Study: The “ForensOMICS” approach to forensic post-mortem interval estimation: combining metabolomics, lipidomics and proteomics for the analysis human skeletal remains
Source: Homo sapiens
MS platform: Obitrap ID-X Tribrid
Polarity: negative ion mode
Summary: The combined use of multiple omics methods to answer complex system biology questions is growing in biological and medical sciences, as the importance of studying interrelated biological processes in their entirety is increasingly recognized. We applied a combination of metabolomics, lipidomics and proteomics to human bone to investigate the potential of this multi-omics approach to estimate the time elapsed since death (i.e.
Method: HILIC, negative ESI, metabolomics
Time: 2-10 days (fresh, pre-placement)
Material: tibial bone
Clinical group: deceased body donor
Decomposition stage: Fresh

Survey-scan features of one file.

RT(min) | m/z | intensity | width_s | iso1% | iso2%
7.38 | 908.514 | 1.2e5 | 5 | 42 | -
7.38 | 830.521 | 8.2e4 | 5 | 35 | -
7.38 | 976.501 | 8.0e4 | 5 | 35 | -
7.38 | 698.511 | 6.3e4 | 5 | 48 | -
7.38 | 811.622 | 4.6e4 | 8 | - | -
7.38 | 1110.829 | 4.5e4 | 4 | - | -
7.39 | 987.709 | 1.9e5 | 26 | 66 | -
7.39 | 809.575 | 1.4e5 | 6 | 60 | -
7.39 | 589.427 | 1.3e5 | 5 | 36 | -
7.39 | 836.515 | 9.2e4 | 5 | 40 | 42
7.39 | 1049.782 | 6.6e4 | 24 | - | -
7.39 | 1050.505 | 5.8e4 | 4 | 48 | -
7.39 | 1044.488 | 5.2e4 | 6 | - | -
7.39 | 918.670 | 5.0e4 | 18 | - | -
7.39 | 1024.771 | 4.7e4 | 29 | - | -
7.40 | 535.384 | 6.1e4 | 10 | - | -
7.41 | 755.529 | 6.4e4 | 5 | 48 | 70
7.42 | 815.562 | 1.4e5 | 7 | 68 | -
7.42 | 913.634 | 1.2e5 | 9 | 56 | -
7.42 | 775.530 | 1.2e5 | 3 | - | -
7.42 | 827.559 | 9.1e4 | 7 | 54 | -
7.42 | 1007.775 | 5.1e4 | 10 | 84 | -
7.43 | 837.642 | 1.1e5 | 6 | 50 | -
7.43 | 833.552 | 1.0e5 | 6 | 49 | 49
7.43 | 858.651 | 4.3e4 | 6 | - | -
7.43 | 939.535 | 3.9e4 | 6 | - | -
7.44 | 715.569 | 1.8e5 | 6 | 51 | 18
7.44 | 871.549 | 1.1e5 | 6 | - | -
7.44 | 979.555 | 9.7e4 | 6 | 61 | -
7.44 | 859.662 | 7.8e4 | 26 | 73 | -
7.44 | 973.538 | 6.9e4 | 7 | 68 | -
7.44 | 421.279 | 3.5e4 | 19 | - | -
7.45 | 905.551 | 1.3e5 | 6 | 55 | -
7.45 | 862.529 | 8.2e4 | 8 | 61 | 53
7.45 | 865.532 | 6.7e4 | 6 | 42 | -
7.45 | 1067.849 | 4.8e4 | 6 | 60 | -
7.45 | 1076.521 | 4.6e4 | 7 | 59 | -
7.45 | 1047.542 | 4.5e4 | 7 | - | -
7.45 | 1041.525 | 3.9e4 | 5 | - | -
7.46 | 1008.533 | 1.1e5 | 7 | 44 | -
7.46 | 792.585 | 5.1e4 | 4 | - | -
7.46 | 1137.849 | 3.5e4 | 4 | - | -
7.47 | 856.536 | 9.6e4 | 7 | - | -
7.47 | 1002.515 | 7.7e4 | 6 | 56 | -
7.47 | 1023.766 | 7.6e4 | 20 | - | -
7.47 | 924.524 | 4.0e4 | 6 | - | -
7.48 | 934.530 | 1.5e5 | 6 | 63 | -
7.48 | 689.392 | 8.0e4 | 43 | - | -
7.48 | 821.568 | 6.7e4 | 18 | 57 | -
7.48 | 745.560 | 6.1e4 | 6 | - | -
7.48 | 847.589 | 4.2e4 | 10 | - | -
7.48 | 749.517 | 4.2e4 | 5 | - | -
7.48 | 1070.504 | 4.1e4 | 7 | - | -
7.48 | 875.571 | 4.1e4 | 7 | - | -
7.48 | 926.682 | 3.9e4 | 8 | - | -
7.48 | 642.376 | 1.7e5 | 60 | - | -
7.48 | 930.516 | 5.5e4 | 8 | - | -
7.48 | 1136.845 | 4.3e4 | 6 | - | -
7.48 | 769.617 | 3.6e4 | 3 | - | -
7.49 | 871.662 | 6.8e4 | 13 | - | -
7.49 | 799.606 | 6.8e4 | 15 | 74 | -
7.49 | 727.534 | 6.8e4 | 5 | - | -
7.49 | 864.662 | 6.3e4 | 13 | - | -
7.49 | 880.609 | 4.9e4 | 12 | - | -
7.50 | 473.398 | 1.9e5 | 5 | 33 | -
7.50 | 968.743 | 1.8e5 | 20 | - | -
7.50 | 922.576 | 8.5e4 | 6 | 57 | -
7.50 | 1001.682 | 4.2e4 | 7 | - | -
7.50 | 859.559 | 3.6e4 | 3 | - | -
7.51 | 951.696 | 1.7e5 | 9 | 66 | -
7.51 | 917.705 | 1.5e5 | 11 | 73 | -
7.51 | 972.717 | 1.0e5 | 26 | - | -
7.51 | 509.375 | 5.7e4 | 5 | - | -
7.51 | 1050.786 | 5.3e4 | 18 | - | -
7.51 | 727.387 | 4.1e4 | 25 | - | -
7.51 | 985.691 | 3.9e4 | 4 | - | -
7.51 | 930.708 | 3.8e4 | 18 | - | -
7.52 | 977.721 | 1.9e5 | 18 | 52 | -
7.52 | 369.157 | 1.3e5 | 311 | 24 | -
7.53 | 807.559 | 1.8e5 | 6 | 46 | -
7.53 | 795.632 | 1.5e5 | 8 | - | -
7.53 | 960.719 | 1.4e5 | 8 | - | -
7.53 | 1003.741 | 1.4e5 | 10 | - | -
7.53 | 944.724 | 1.1e5 | 8 | - | -
7.53 | 1154.906 | 6.5e4 | 4 | 84 | -
7.53 | 684.338 | 4.3e4 | 25 | - | -
7.53 | 627.463 | 4.0e4 | 5 | - | -
7.54 | 889.635 | 8.7e4 | 7 | 83 | -
7.54 | 845.532 | 5.1e4 | 5 | - | -
7.54 | 1011.762 | 5.0e4 | 25 | - | -
7.54 | 1033.787 | 4.8e4 | 19 | 83 | -
7.54 | 937.582 | 3.6e4 | 5 | - | -
7.55 | 971.714 | 1.8e5 | 25 | - | -
7.55 | 451.309 | 1.6e5 | 48 | - | -
7.55 | 843.518 | 1.3e5 | 4 | 46 | -
7.55 | 869.597 | 1.3e5 | 6 | 47 | -
7.55 | 743.521 | 9.2e4 | 5 | 54 | -
7.55 | 1039.817 | 5.9e4 | 5 | 91 | -
7.55 | 776.957 | 5.6e4 | 5 | 118 | -
7.55 | 911.507 | 5.4e4 | 5 | - | -
7.55 | 765.503 | 4.7e4 | 4 | - | -
7.55 | 907.642 | 4.6e4 | 7 | - | -
7.55 | 944.683 | 4.5e4 | 21 | - | -
7.55 | 823.588 | 4.5e4 | 4 | - | -
7.55 | 676.391 | 4.3e4 | 24 | - | -
7.55 | 970.697 | 3.6e4 | 7 | - | -
7.55 | 796.560 | 3.6e4 | 4 | - | -
7.56 | 994.760 | 1.3e5 | 17 | - | -
7.56 | 831.633 | 8.9e4 | 6 | - | -
7.56 | 895.611 | 8.4e4 | 6 | 50 | -
7.56 | 837.501 | 7.1e4 | 4 | 41 | -
7.56 | 796.636 | 6.3e4 | 9 | - | -
7.56 | 1153.904 | 6.0e4 | 5 | - | -
7.57 | 915.651 | 1.1e5 | 5 | - | -
7.57 | 835.591 | 1.0e5 | 6 | 56 | -
7.57 | 1004.745 | 7.8e4 | 14 | 47 | -
7.57 | 720.408 | 5.6e4 | 24 | - | -
7.57 | 929.705 | 5.3e4 | 12 | - | -
7.57 | 631.345 | 4.6e4 | 9 | - | -
7.57 | 570.508 | 4.4e4 | 5 | - | -
7.57 | 852.663 | 4.1e4 | 13 | - | -
7.57 | 600.501 | 4.0e4 | 2 | - | -
7.57 | 1046.714 | 3.6e4 | 13 | - | -
7.58 | 912.681 | 1.7e5 | 35 | - | -
7.58 | 793.534 | 9.9e4 | 5 | - | -
7.58 | 841.575 | 5.8e4 | 5 | - | -
7.58 | 633.341 | 4.8e4 | 12 | - | -
7.58 | 861.519 | 4.2e4 | 5 | - | -
7.58 | 770.539 | 4.0e4 | 7 | - | -
7.59 | 865.532 | 1.2e5 | 5 | 43 | -
7.59 | 939.535 | 9.8e4 | 5 | - | -
7.59 | 933.520 | 6.5e4 | 6 | - | -
7.59 | 819.595 | 5.9e4 | 5 | - | -
7.59 | 820.597 | 5.0e4 | 5 | - | -
7.59 | 1007.523 | 5.0e4 | 3 | - | -
7.59 | 1034.711 | 4.8e4 | 5 | - | -
7.59 | 926.680 | 4.7e4 | 3 | - | -
7.59 | 919.714 | 3.6e4 | 4 | - | -
7.60 | 1067.848 | 1.6e5 | 5 | 59 | 24
7.60 | 889.674 | 1.5e5 | 6 | - | -
7.60 | 1091.238 | 1.3e5 | 4 | 58 | 43
7.60 | 1181.933 | 1.2e5 | 5 | 78 | 38
7.60 | 851.658 | 9.0e4 | 10 | - | -
7.60 | 1089.239 | 8.9e4 | 5 | 93 | -
7.60 | 995.768 | 8.5e4 | 12 | 54 | -
7.60 | 927.671 | 8.3e4 | 16 | - | -
7.60 | 483.326 | 8.1e4 | 12 | - | -
7.60 | 1116.257 | 7.5e4 | 5 | 112 | -
7.60 | 869.534 | 6.4e4 | 6 | 74 | -
7.60 | 1035.719 | 5.8e4 | 13 | - | -
7.60 | 698.411 | 4.2e4 | 5 | - | -
7.60 | 1139.888 | 3.9e4 | 6 | 82 | -
7.60 | 747.427 | 3.9e4 | 4 | - | -
7.60 | 1019.689 | 3.9e4 | 13 | - | -
7.60 | 920.624 | 3.8e4 | 5 | - | -
7.60 | 998.716 | 3.7e4 | 11 | - | -
7.61 | 798.571 | 1.4e5 | 9 | - | -
7.61 | 811.590 | 8.8e4 | 8 | 49 | -
7.61 | 921.627 | 8.1e4 | 6 | 62 | 32
7.61 | 695.544 | 7.4e4 | 6 | 56 | -
7.61 | 772.374 | 6.2e4 | 24 | 65 | -
7.61 | 863.518 | 5.5e4 | 4 | 55 | -
7.61 | 769.537 | 5.2e4 | 4 | - | -
7.61 | 1065.833 | 5.1e4 | 2 | - | -
7.61 | 916.654 | 4.8e4 | 7 | - | -
7.61 | 1001.506 | 4.1e4 | 6 | - | -
7.61 | 1013.724 | 3.9e4 | 11 | - | -
7.62 | 809.571 | 1.0e5 | 7 | 80 | -
7.62 | 891.689 | 4.6e4 | 9 | - | -
7.62 | 933.659 | 3.7e4 | 5 | - | -
7.63 | 716.521 | 1.3e5 | 5 | 42 | -
7.63 | 766.536 | 1.3e5 | 5 | 38 | -
7.63 | 653.478 | 6.6e4 | 5 | - | -
7.63 | 865.582 | 5.3e4 | 6 | - | -
7.63 | 928.671 | 5.1e4 | 6 | - | -
7.63 | 875.620 | 4.3e4 | 8 | - | -
7.64 | 820.557 | 1.1e5 | 6 | - | -
7.64 | 824.590 | 1.0e5 | 14 | 44 | -
7.64 | 965.552 | 9.4e4 | 6 | - | -
7.64 | 959.535 | 8.9e4 | 7 | 78 | -
7.64 | 925.677 | 6.7e4 | 7 | - | -
7.64 | 859.560 | 6.5e4 | 5 | 52 | -
7.64 | 887.536 | 5.4e4 | 7 | 89 | 61
7.64 | 846.568 | 5.0e4 | 4 | - | -
7.64 | 1060.727 | 4.1e4 | 8 | - | -
7.64 | 956.699 | 4.1e4 | 13 | - | -
7.64 | 673.391 | 3.8e4 | 10 | - | -
7.65 | 891.548 | 1.2e5 | 7 | 57 | -
7.65 | 1093.864 | 1.2e5 | 6 | 97 | 30
7.65 | 369.239 | 1.1e5 | 13 | - | -
7.65 | 819.549 | 1.0e5 | 6 | - | -
7.65 | 799.568 | 9.7e4 | 6 | 39 | -
7.65 | 865.673 | 6.2e4 | 9 | 49 | -
7.65 | 1027.522 | 4.7e4 | 4 | 84 | -
7.65 | 946.643 | 4.4e4 | 4 | - | -
7.65 | 730.329 | 4.1e4 | 10 | - | -
7.66 | 966.560 | 1.6e5 | 6 | 41 | -
7.66 | 887.619 | 8.4e4 | 5 | 59 | -
7.66 | 1041.776 | 7.3e4 | 21 | - | -
7.66 | 1034.546 | 6.1e4 | 6 | - | -
